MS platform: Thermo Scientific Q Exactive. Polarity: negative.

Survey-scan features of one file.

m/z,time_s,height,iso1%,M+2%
114.936,136,4.8e4,-,-
99.006,137,3.4e5,-,-
162.960,137,1.5e5,-,-
183.984,137,1.1e5,-,-
136.863,137,5.5e4,-,-
135.956,137,5.2e4,-,-
228.932,138,6.6e4,-,-
176.983,138,6.0e4,-,-
149.945,138,4.5e4,-,-
178.051,138,2.1e5,12,-
207.945,138,1.9e5,-,-
204.970,138,1.6e5,-,-
252.930,138,1.4e5,-,-
155.874,138,5.3e4,-,-
119.077,139,1.9e5,-,-
246.981,139,1.1e5,-,-
145.971,139,8.8e4,-,-
225.994,139,8.4e4,-,-
105.955,139,6.1e4,-,-
177.967,139,5.4e4,-,-
270.942,139,4.8e4,-,-
232.975,139,4.8e4,-,-
231.943,140,1.1e5,-,-
249.956,140,8.7e4,-,-
256.995,140,8.3e4,-,-
222.952,140,4.8e4,-,-
96.045,140,4.5e4,-,-
462.286,140,4.5e4,-,-
118.993,141,1.4e5,-,-
146.908,141,9.1e4,-,-
147.946,141,1.1e5,-,-
231.062,142,2.5e5,-,-
119.077,142,1.7e5,-,-
135.045,142,1.4e5,-,-
158.082,142,1.2e5,-,-
172.098,142,1.2e5,-,-
141.071,142,1.1e5,-,-
106.024,142,6.5e4,-,-
316.921,142,4.9e4,-,-
147.023,142,4.5e4,-,-
101.981,142,1.6e5,-,-
138.056,142,1.6e5,-,-
464.301,142,1.1e5,36,-
184.025,143,5.0e4,-,-
180.941,144,5.6e4,-,-
118.994,144,1.8e5,-,-
190.036,144,1.2e5,-,-
176.983,144,5.5e4,-,-
162.940,144,4.2e4,-,-
167.997,144,4.2e4,-,-
135.045,145,1.4e5,-,-
122.061,145,1.1e5,-,-
225.911,145,7.9e4,-,-
186.041,145,5.6e4,-,-
228.026,146,1.6e5,-,-
88.012,146,1.0e5,-,-
242.042,146,8.2e4,-,-
180.926,146,8.2e4,-,-
214.880,146,7.2e4,-,-
156.965,146,4.5e4,-,-
146.028,147,2.5e5,-,-
213.052,147,1.9e5,-,-
118.993,147,1.8e5,-,-
204.924,147,7.7e4,-,-
198.892,147,5.5e4,-,-
159.939,147,4.4e4,-,-
245.895,147,3.0e5,-,-
147.066,147,2.8e5,-,-
161.876,147,5.2e4,-,-
74.962,147,5.0e4,-,-
118.030,147,4.6e4,-,-
189.858,148,3.0e5,-,-
119.077,148,1.8e5,-,-
136.863,148,1.6e5,-,-
177.905,148,8.4e4,-,-
141.868,148,7.6e4,-,-
218.877,148,6.8e4,-,-
153.922,148,6.7e4,-,-
183.037,148,6.1e4,-,-
216.880,148,3.5e5,-,-
131.035,148,1.9e5,-,-
159.879,148,8.1e4,-,-
218.876,148,8.1e4,-,-
257.819,148,7.5e4,-,-
255.822,148,6.9e4,-,-
198.907,148,6.9e4,-,-
179.903,148,6.4e4,-,-
168.914,148,5.7e4,-,-
214.884,148,5.1e4,-,-
220.873,148,5.0e4,-,-
177.845,148,4.9e4,-,-
277.067,148,4.5e4,-,-
110.926,148,4.4e4,-,-
126.904,149,1.3e5,-,-
225.926,149,1.2e5,-,-
140.963,149,1.0e5,-,-
128.901,149,8.1e4,-,-
211.036,149,6.5e4,-,-
266.089,149,5.9e4,-,-
143.865,149,5.3e4,-,-
212.887,149,5.1e4,-,-
295.820,149,5.0e4,-,-
167.837,150,3.3e5,-,-
125.899,150,1.8e5,-,-
196.811,150,1.2e5,-,-
150.887,150,1.1e5,-,-
156.018,150,8.7e4,-,-
130.992,150,7.0e4,-,-
252.045,150,5.5e4,-,-
210.842,150,5.4e4,-,-
282.984,150,4.6e4,-,-
152.937,150,4.6e4,-,-
179.842,150,4.5e4,-,-
193.815,150,3.4e5,-,-
99.009,150,3.0e5,-,-
125.900,150,2.8e5,-,-
169.833,150,2.7e5,-,-
193.854,150,1.3e5,-,-
250.048,150,1.2e5,-,-
152.884,150,1.2e5,-,-
246.913,150,4.3e4,-,-
213.880,150,4.2e4,-,-
191.858,151,3.1e5,-,-
121.944,151,2.9e5,-,-
210.946,151,2.8e5,-,-
172.842,151,2.7e5,-,-
174.839,151,2.5e5,-,-
137.892,151,1.7e5,-,-
191.857,151,1.4e5,-,-
171.832,151,1.0e5,-,-
127.897,151,1.0e5,-,-
157.863,151,8.4e4,-,-
176.836,151,7.9e4,-,-
166.833,151,7.1e4,-,-
145.014,151,6.8e4,-,-
156.866,151,6.5e4,-,-
171.831,151,6.0e4,-,-
213.951,151,6.0e4,-,-
203.799,151,5.3e4,-,-
145.864,151,4.8e4,-,-
268.801,151,4.6e4,-,-
186.924,151,3.9e5,-,-
132.900,151,2.2e5,-,-
124.984,151,2.0e5,-,-
225.026,151,1.8e5,-,-
223.029,151,1.8e5,-,-
173.004,151,1.8e5,-,-
158.847,151,1.6e5,-,-
112.988,151,1.6e5,-,-
129.019,151,1.4e5,-,-
206.040,151,1.2e5,-,-
171.889,151,1.2e5,-,-
111.009,151,1.2e5,-,-
143.868,151,1.1e5,-,-
124.988,151,1.0e5,-,-
197.043,151,9.6e4,-,-
173.886,151,9.1e4,-,-
141.071,151,8.9e4,-,-
154.869,151,7.9e4,-,-
170.024,151,7.7e4,-,-
166.994,151,7.4e4,-,-
145.865,151,7.1e4,-,-
175.001,151,6.9e4,-,-
157.976,151,6.7e4,-,-
206.974,151,6.4e4,-,-
108.902,151,6.1e4,-,-
191.020,151,5.8e4,-,-
151.874,151,5.2e4,-,-
183.927,151,5.0e4,-,-
329.922,151,4.8e4,-,-
154.881,151,4.4e4,-,-
99.962,151,4.1e4,-,-
204.043,152,4.3e5,-,-
164.838,152,3.8e5,-,-
306.058,152,2.2e5,-,-
330.919,152,1.4e5,26,44
97.965,152,1.2e5,-,-
106.025,152,5.6e4,-,-
278.153,152,5.0e4,-,-
146.867,152,2.4e5,-,-
128.999,152,1.9e5,-,-
130.996,152,1.5e5,-,-
276.978,152,1.0e5,-,-
166.018,152,5.7e4,-,-
303.146,152,5.1e4,-,-
406.040,152,4.2e4,-,-
144.870,153,2.5e5,-,-
165.837,153,1.4e5,-,-
163.840,153,1.2e5,-,-
252.941,153,1.1e5,-,-
194.906,153,7.5e4,-,-
148.864,153,7.0e4,-,-
220.971,153,5.9e4,-,-
216.981,153,5.8e4,-,-
303.063,153,5.8e4,-,-
128.892,154,4.0e5,12,102
159.905,154,3.7e5,-,-
168.832,154,2.3e5,11,-
317.162,154,1.1e5,-,-
528.263,154,4.7e4,-,-
254.938,154,4.4e4,-,-
243.062,154,3.4e5,10,-
151.061,154,1.4e5,-,-
132.946,154,8.0e4,-,-
132.886,155,1.2e5,-,-
208.934,155,1.5e5,-,-
210.931,155,8.0e4,-,-
303.083,157,4.7e4,-,-
135.045,160,7.3e4,-,-
135.045,163,6.2e4,-,-
96.988,165,1.0e5,-,-
158.082,168,1.3e5,-,-
595.497,171,4.3e4,-,-
838.006,172,1.0e5,-,-
427.654,172,9.8e4,-,-
176.952,172,9.1e4,-,-
70.926,172,7.2e4,-,-
465.985,172,7.2e4,-,-
519.986,172,6.2e4,-,-
72.923,172,5.4e4,-,-
180.947,172,5.2e4,-,-
501.653,172,4.8e4,-,-
516.658,172,4.8e4,-,-
276.479,172,4.7e4,-,-
542.494,172,4.6e4,-,-
413.980,172,4.4e4,-,-
299.986,173,3.6e5,-,-
127.944,173,2.7e5,-,-
96.988,173,1.8e5,-,-
497.659,173,1.4e5,-,-
381.488,173,1.1e5,-,-
437.486,173,1.1e5,-,-
695.333,173,8.6e4,-,-
302.981,173,8.3e4,-,-
500.988,173,7.0e4,-,-
514.994,173,6.3e4,-,-
445.987,173,5.8e4,-,-
837.340,173,5.8e4,-,-
445.322,173,5.7e4,-,-
468.980,173,5.6e4,-,-
783.005,173,5.3e4,-,-
405.992,173,5.2e4,-,-
783.671,173,4.7e4,-,-
598.493,173,4.3e4,-,-
246.982,173,4.1e5,-,-
305.977,173,2.5e5,-,-
358.980,173,2.1e5,-,-
500.322,173,1.5e5,-,-
435.489,173,1.0e5,-,-
444.656,173,5.3e4,-,-
597.494,173,4.8e4,-,-
331.480,174,3.9e5,-,-
91.967,174,3.3e5,-,-
357.982,174,3.1e5,-,-
407.989,174,2.3e5,-,-
498.991,174,1.9e5,-,-
498.325,174,1.8e5,-,-
515.992,174,1.8e5,39,89
383.485,174,1.6e5,-,-
252.973,174,1.6e5,-,-
384.483,174,1.5e5,-,-
488.492,174,1.2e5,-,-
436.488,174,1.1e5,-,-
102.020,174,1.0e5,-,-
458.995,174,1.0e5,43,-
513.995,174,9.9e4,-,-
496.993,174,8.1e4,-,-
840.003,174,7.7e4,37,-
492.486,174,7.3e4,48,-
385.482,174,6.6e4,-,-
694.001,174,6.5e4,-,-
359.979,174,5.6e4,-,-
307.974,174,5.5e4,-,-
443.990,174,5.5e4,-,-
333.477,174,5.4e4,-,-
275.481,174,5.2e4,-,-
517.324,174,5.1e4,-,-
622.998,174,5.0e4,-,-
543.492,174,4.9e4,-,-
569.994,174,4.5e4,-,-
360.977,174,4.3e4,-,-
446.653,174,4.2e4,-,-
380.489,174,4.2e4,-,-
300.984,174,4.1e4,-,-
94.991,175,4.2e5,-,-
460.992,175,3.9e5,48,-
327.486,175,3.4e5,-,-
409.986,175,2.8e5,35,60
332.478,175,1.9e5,-,-
110.917,175,1.8e5,-,-
382.486,175,1.7e5,-,-
489.491,175,1.6e5,-,-
146.967,175,1.6e5,-,-
353.987,175,1.6e5,-,-
490.489,175,1.5e5,-,-
466.983,175,1.5e5,-,-
499.656,175,1.4e5,-,-
408.988,175,1.2e5,-,-
491.488,175,1.2e5,-,-
352.989,175,1.1e5,-,-
178.950,175,1.1e5,-,-
326.487,175,8.8e4,-,-
695.998,175,8.5e4,-,-
694.667,175,8.4e4,-,-
426.323,175,7.3e4,-,-
428.320,175,7.1e4,-,-
426.988,175,7.0e4,-,-
438.485,175,6.5e4,-,-
836.009,175,6.4e4,-,-
434.491,175,6.0e4,-,-
693.335,175,5.9e4,-,-
785.002,175,5.6e4,-,-
696.664,175,5.5e4,-,-
596.496,175,5.4e4,-,-
623.996,175,5.3e4,64,-
838.671,175,5.2e4,94,-
141.973,175,5.1e4,-,-
836.674,175,5.1e4,118,-
125.001,175,5.1e4,-,-
164.012,175,4.9e4,-,-
196.973,175,4.8e4,-,-
552.659,175,4.8e4,-,-
551.328,175,4.6e4,-,-
544.491,175,4.6e4,-,-
496.328,175,4.4e4,-,-
110.986,175,4.3e4,-,-
784.005,175,4.1e4,116,-
487.494,175,7.9e4,-,-
428.985,175,5.2e4,-,-
128.952,175,4.5e4,-,-
839.337,176,4.5e4,-,-
156.043,177,1.1e5,-,-
105.019,178,1.7e5,-,-
303.146,178,6.8e4,-,-
144.030,179,1.4e5,-,-
112.999,180,1.3e5,-,-
88.004,180,3.3e5,-,-
96.962,180,6.0e4,-,-
192.958,181,1.1e5,-,-
165.020,181,7.7e4,-,-
126.905,181,5.0e4,-,-
118.970,183,1.7e5,-,-
119.077,183,1.5e5,-,-
132.946,183,7.9e4,-,-
217.111,183,4.4e4,-,-
159.905,184,2.4e5,-,-
128.892,185,3.0e5,14,105
208.934,185,2.0e5,-,-
118.993,185,1.2e5,-,-
132.886,185,1.2e5,-,-
210.931,185,9.6e4,-,-
195.010,185,6.0e4,-,-
140.963,185,5.7e4,-,-
191.856,185,5.4e4,-,-
170.829,185,4.7e4,-,-
166.836,185,4.2e5,-,-
168.832,185,2.8e5,-,-
126.905,185,2.5e5,-,-
198.954,185,2.4e5,-,-
231.992,185,2.0e5,-,-
193.013,185,1.9e5,-,-
252.941,185,1.8e5,-,-
191.858,185,1.4e5,-,-
186.924,185,1.2e5,-,-
235.072,185,7.4e4,-,-
114.031,185,7.4e4,-,-
254.938,185,6.8e4,-,-
189.034,186,3.7e5,-,-
279.039,186,1.3e5,-,-
155.046,186,9.7e4,-,-
220.971,186,8.2e4,-,-
197.958,186,5.7e4,-,-
279.960,186,4.6e4,-,-
251.945,186,4.5e4,-,-
164.838,186,3.2e5,-,-
189.861,186,2.3e5,-,-
168.066,186,2.1e5,-,-
319.140,186,1.8e5,18,-
96.962,186,1.4e5,-,-
174.964,186,1.3e5,-,-
194.906,186,9.4e4,-,-
108.902,186,6.9e4,-,-
193.854,186,6.3e4,-,-
355.116,186,4.8e4,-,-
143.868,186,4.7e4,-,-
110.899,186,4.2e4,-,-
200.048,187,3.7e5,8,28
128.999,187,3.0e5,-,-
93.035,187,2.8e5,-,-
165.837,187,2.5e5,-,-
276.978,187,2.4e5,15,38
96.922,187,2.4e5,-,-
330.919,187,2.3e5,19,40
163.840,187,2.2e5,-,-
130.996,187,2.1e5,-,-
152.884,187,1.5e5,-,-
227.023,187,1.1e5,-,-
250.981,187,8.5e4,-,-
167.834,187,8.2e4,-,-
261.055,187,8.0e4,-,-
